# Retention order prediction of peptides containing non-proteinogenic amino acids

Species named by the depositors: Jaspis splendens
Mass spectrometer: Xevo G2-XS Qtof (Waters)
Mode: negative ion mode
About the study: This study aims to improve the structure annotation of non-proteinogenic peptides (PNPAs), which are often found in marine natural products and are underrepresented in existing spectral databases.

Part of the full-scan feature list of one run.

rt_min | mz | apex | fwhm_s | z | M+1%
12.52 | 713.181 | 2.8e2 | 0 | - | -
12.52 | 228.852 | 3.5e2 | 1 | - | -
12.52 | 101.941 | 4.5e2 | 1 | - | -
12.52 | 102.936 | 4.4e2 | 1 | - | -
12.52 | 131.036 | 4.2e2 | 1 | - | -
12.52 | 184.863 | 3.9e2 | 1 | - | -
12.52 | 145.051 | 3.8e2 | 3 | - | -
12.52 | 109.040 | 3.2e2 | 1 | - | -
12.53 | 713.197 | 4.1e2 | 1 | - | -
12.53 | 117.926 | 3.3e2 | 2 | - | -
12.54 | 112.994 | 3.0e2 | 1 | - | -
12.54 | 145.925 | 2.9e2 | 1 | - | -
12.54 | 485.283 | 3.1e2 | 1 | - | -
12.55 | 112.985 | 4.6e2 | 4 | - | -
12.55 | 102.930 | 4.2e2 | 1 | - | -
12.55 | 637.155 | 3.6e2 | 2 | - | -
12.56 | 234.820 | 3.2e2 | 2 | - | -
12.56 | 713.216 | 2.7e2 | 1 | - | -
12.56 | 199.846 | 3.7e2 | 1 | - | -
12.56 | 134.036 | 3.1e2 | 1 | - | -
12.56 | 145.922 | 3.7e2 | 4 | - | -
12.56 | 231.932 | 3.3e2 | 1 | - | -
12.56 | 134.895 | 3.3e2 | 1 | - | -
12.56 | 145.052 | 3.4e2 | 1 | - | -
12.57 | 182.986 | 4.6e2 | 1 | - | -
12.57 | 160.918 | 2.8e2 | 1 | - | -
12.57 | 187.941 | 3.3e2 | 1 | - | -
12.57 | 202.864 | 2.6e2 | 1 | - | -
12.58 | 98.937 | 5.2e2 | 1 | - | -
12.58 | 101.943 | 3.7e2 | 1 | - | -
12.58 | 228.850 | 2.9e2 | 1 | - | -
12.59 | 185.864 | 2.7e2 | 0 | - | -
12.59 | 637.150 | 3.0e2 | 1 | - | -
12.59 | 185.868 | 2.9e2 | 0 | - | -
12.60 | 102.939 | 3.8e2 | 2 | - | -
12.60 | 182.984 | 2.8e2 | 1 | - | -
12.60 | 89.024 | 2.7e2 | 1 | - | -
12.61 | 202.862 | 4.8e2 | 1 | - | -
12.61 | 102.935 | 4.1e2 | 1 | - | -
12.62 | 187.944 | 3.6e2 | 1 | - | -
